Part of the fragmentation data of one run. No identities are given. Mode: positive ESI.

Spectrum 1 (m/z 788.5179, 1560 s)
167.980|14
184.073|36
185.990|8
262.253|3
263.237|1
280.264|2
298.274|1
299.062|2
304.378|2
325.211|3
328.320|1
329.242|5
355.070|2
359.029|2
405.727|1
405.741|1
439.222|11
443.253|6
461.204|2
465.236|1
482.264|2
504.246|14
508.277|4
603.533|4
608.561|4
679.997|2
745.475|5
788.517|100

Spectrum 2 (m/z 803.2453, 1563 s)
86.097|28
87.100|3
95.086|2
146.982|100
147.985|2
184.073|41
185.077|2
188.008|8
304.364|3
405.678|2
463.222|2
466.242|2
597.487|4
598.491|23
619.469|18
620.473|94
680.425|3
743.462|3
744.465|21

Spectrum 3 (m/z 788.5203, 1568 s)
59.050|1
60.045|1
124.937|1
167.980|11
176.992|1
184.073|21
185.990|7
262.253|3
263.237|1
280.263|3
298.274|1
316.284|1
325.212|4
329.243|4
405.459|1
405.472|1
439.222|12
443.253|5
461.204|2
482.263|2
504.245|12
508.277|5
590.550|1
603.534|1
608.561|6
679.363|2
745.474|4
788.517|100

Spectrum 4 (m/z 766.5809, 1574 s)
81.070|1
95.086|1
120.966|14
145.998|2
161.993|1
164.008|30
184.073|1
205.035|2
428.261|1
439.222|1
443.253|1
461.263|1
603.534|13
625.516|22
643.526|1
723.493|6
766.579|100

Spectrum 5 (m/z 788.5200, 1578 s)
59.050|2
82.946|1
86.097|1
91.129|1
124.057|1
124.937|1
167.980|12
184.073|24
185.990|6
269.909|1
280.263|1
325.211|4
329.242|4
439.222|11
443.253|4
461.204|2
465.234|1
482.264|1
504.246|10
508.278|4
596.429|1
603.533|1
608.561|2
650.590|1
680.751|2
680.779|1
745.475|5
788.517|100

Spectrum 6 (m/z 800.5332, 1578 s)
59.050|2
67.055|3
81.070|3
86.097|31
95.086|3
117.091|3
119.086|2
135.117|3
146.982|99
184.073|39
188.008|11
355.129|2
361.075|2
405.732|2
405.745|2
463.222|4
465.237|3
502.329|2
597.488|23
619.469|100
680.466|3
680.495|2
743.462|20

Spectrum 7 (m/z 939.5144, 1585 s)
502.221|4
511.198|3
529.209|5
530.216|18
539.193|12
540.195|11
546.211|13
555.188|3
557.203|29
558.206|8
561.235|3
570.171|3
573.198|11
574.206|100
589.229|6
601.193|15
602.196|10
605.225|4
615.208|15
616.217|12
617.224|7
633.219|6
643.203|27
660.207|4
661.213|13
766.581|4

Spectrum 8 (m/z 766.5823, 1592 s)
120.966|9
145.998|1
164.008|20
205.035|1
304.378|1
407.949|1
439.222|1
461.263|1
603.534|8
625.516|16
643.527|1
679.858|1
723.493|4
766.579|100

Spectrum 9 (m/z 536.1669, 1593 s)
73.047|3
91.058|5
95.086|4
107.086|3
109.101|5
114.074|3
121.101|4
149.045|9
167.055|30
190.071|6
194.190|4
196.206|26
208.206|97
222.222|4
223.063|7
225.043|4
226.216|15
239.095|10
281.051|12
299.062|100
304.365|3
322.078|7
344.976|11
359.028|13
367.992|3
405.742|3
415.036|29
518.492|6

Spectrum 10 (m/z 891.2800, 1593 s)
81.071|64
82.914|35
86.081|39
95.086|54
97.065|40
97.860|38
108.901|45
117.091|100
121.101|49
135.117|54
146.982|87
166.092|41
202.809|39
237.298|39
253.856|41
405.664|72
572.532|45
595.473|76
596.475|93
623.500|75
747.493|53
806.566|59
891.268|59

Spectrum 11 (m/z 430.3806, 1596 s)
91.058|2
114.074|2
163.112|2
164.083|21
164.115|1
165.091|41
166.094|5
167.055|2
191.106|1
205.122|7
215.071|3
219.138|1
311.294|1
344.977|1
359.028|3
360.028|5
361.024|2
387.326|1
430.380|100

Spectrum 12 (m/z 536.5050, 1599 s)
73.047|4
91.058|5
149.045|15
167.055|27
190.071|3
221.084|3
223.063|6
225.043|2
239.095|10
281.051|13
299.062|100
322.077|3
344.976|14
359.028|13
415.036|23
503.107|2

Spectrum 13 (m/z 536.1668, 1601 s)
73.047|4
91.058|5
149.045|11
167.055|27
190.071|3
196.206|8
208.206|36
215.164|3
221.084|3
223.064|6
226.216|5
239.095|9
281.051|13
299.062|100
322.078|3
344.976|13
359.028|12
415.036|22
503.108|2

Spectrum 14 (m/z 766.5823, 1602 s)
81.070|3
95.086|2
120.966|32
145.998|4
161.993|3
164.008|74
205.035|5
215.958|10
439.222|5
603.535|30
625.516|50
643.528|3
723.493|13
766.580|100

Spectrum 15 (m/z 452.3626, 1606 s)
56.994|4
60.014|5
76.892|4
76.960|4
76.974|6
83.086|6
89.060|4
106.947|4
142.998|4
156.176|4
165.172|4
166.842|4
182.850|4
186.065|6
207.050|4
217.817|7
235.923|4
250.019|4
277.126|4
277.211|6
277.238|5
277.248|5
277.259|5
405.134|4
405.470|4
405.491|5
452.362|100

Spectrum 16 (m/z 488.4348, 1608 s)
51.895|6
59.061|41
62.974|5
63.070|5
75.919|6
75.997|6
76.958|6
85.970|6
95.865|6
120.054|6
208.206|10
215.241|37
215.248|100
216.923|10
225.286|6
226.951|8
289.331|6
304.378|7
314.706|6
343.820|6
360.989|6
385.846|6
400.161|6
405.676|8
418.994|29
430.380|62
454.441|6
455.659|7

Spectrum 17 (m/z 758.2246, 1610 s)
167.055|3
184.073|100
194.190|2
208.206|11
222.222|8
239.095|3
299.062|11
355.070|3
359.028|6
415.036|2
560.540|5

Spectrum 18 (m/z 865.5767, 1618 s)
83.007|3
115.076|3
117.091|7
146.982|8
223.999|3
272.838|3
289.276|3
303.147|5
304.366|5
316.199|3
344.734|3
349.838|3
390.019|3
405.658|3
405.681|3
405.698|3
405.747|4
450.198|3
575.504|4
597.485|10
661.883|3
680.151|9
680.182|3
721.478|7
780.554|8
780.595|100
801.578|17
833.606|29

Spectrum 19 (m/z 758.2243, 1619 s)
167.055|3
184.073|100
194.190|7
196.206|3
208.206|15
222.221|5
239.095|3
299.062|11
355.070|2
359.028|6
415.036|2
560.540|5

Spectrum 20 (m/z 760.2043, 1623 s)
73.047|10
91.058|21
114.074|12
149.045|5
167.055|18
184.073|100
185.076|21
186.077|5
208.206|7
223.063|45
225.043|17
239.095|12
281.051|11
285.009|29
299.062|83
300.061|9
301.058|11
303.020|5
322.077|5
355.070|97
359.028|37
360.028|6
361.025|11
371.101|12
373.080|7
415.037|7
417.034|6
429.088|17

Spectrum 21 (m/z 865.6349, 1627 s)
117.091|3
134.870|2
146.982|9
217.798|10
217.804|10
217.812|3
310.954|2
319.109|2
352.388|2
406.445|3
479.542|2
487.943|2
597.485|8
599.420|2
673.204|2
679.382|2
679.455|2
721.478|3
737.387|2
743.061|2
745.089|2
749.190|2
780.553|4
780.595|18
801.579|16
833.564|3
833.605|31
865.631|100

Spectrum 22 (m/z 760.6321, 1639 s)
73.047|3
91.058|7
114.074|3
167.055|11
184.073|78
185.077|16
186.077|6
210.221|6
224.237|5
225.043|5
228.232|5
239.095|8
242.248|8
285.009|4
299.062|28
300.062|9
301.058|12
355.070|8
356.070|4
359.028|12
360.028|5
361.025|7
370.368|4
405.423|4
415.037|4
417.034|4
580.566|100
680.194|5

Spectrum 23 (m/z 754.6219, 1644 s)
81.070|3
86.097|3
109.101|3
121.102|3
135.117|3
184.073|44
196.206|21
208.206|100
210.221|5
222.221|21
224.237|5
226.216|7
236.237|36
356.353|2
405.350|3
405.366|2
562.556|5
574.556|19
576.571|12
592.565|4
679.672|4
754.617|2

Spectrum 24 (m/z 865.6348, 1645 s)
63.055|1
75.891|1
83.004|1
90.984|1
115.075|1
117.091|3
146.982|2
175.133|1
233.175|1
393.331|1
405.278|1
405.295|1
405.311|1
500.227|1
531.848|1
575.502|1
597.486|3
642.175|1
680.257|2
721.476|2
733.103|1
780.553|2
780.592|2
801.579|11
805.610|2
833.605|28
847.586|1
865.631|100

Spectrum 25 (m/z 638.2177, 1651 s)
60.045|7
71.002|3
75.931|2
124.026|3
140.977|3
154.057|3
183.797|3
203.883|3
262.252|5
280.263|7
283.263|100
298.273|4
304.366|5
311.294|98
330.878|3
354.336|3
404.478|3
405.484|4
405.499|4
428.268|3
620.598|9

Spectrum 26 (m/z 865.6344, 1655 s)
79.980|2
86.097|2
88.034|2
100.921|2
111.971|2
117.091|5
121.128|2
146.982|6
175.133|2
217.777|2
219.063|2
304.378|4
404.304|2
404.388|2
404.402|2
443.521|2
445.332|2
588.674|2
597.486|6
679.328|5
721.477|5
780.550|5
785.229|2
801.579|16
833.605|34
836.835|2
842.946|2
865.631|100

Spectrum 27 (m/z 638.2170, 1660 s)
60.045|18
62.093|5
90.961|4
120.878|4
145.122|4
207.816|4
262.252|22
263.237|4
280.264|25
283.263|100
298.274|22
311.109|4
311.294|85
316.285|8
340.357|12
366.404|4
602.586|11
620.598|36

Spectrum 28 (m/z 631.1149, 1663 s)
56.088|5
61.989|5
75.931|9
107.086|6
146.146|5
174.080|5
189.097|6
202.236|5
208.088|5
214.971|100
214.978|36
215.004|6
245.801|5
304.377|10
338.208|6
405.196|7
405.215|8
405.230|9
405.245|8
418.419|6
617.316|6
631.114|55

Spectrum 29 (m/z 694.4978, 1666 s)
217.821|17
405.662|2
439.204|8
495.266|84
551.328|100
607.391|69
663.453|23

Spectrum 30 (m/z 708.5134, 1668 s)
408.322|2
408.344|2
408.370|3
439.203|9
495.265|91
551.328|100
607.391|69
663.453|20
680.191|2
680.226|3

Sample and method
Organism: Euploea core
Mass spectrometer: Q Exactive
Study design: Untargeted metabolomics of a gut segment (midgut, MG1) from the butterfly Euploea core.
Study: Euploeacore ECMG1gutsegment untargeted mzxml
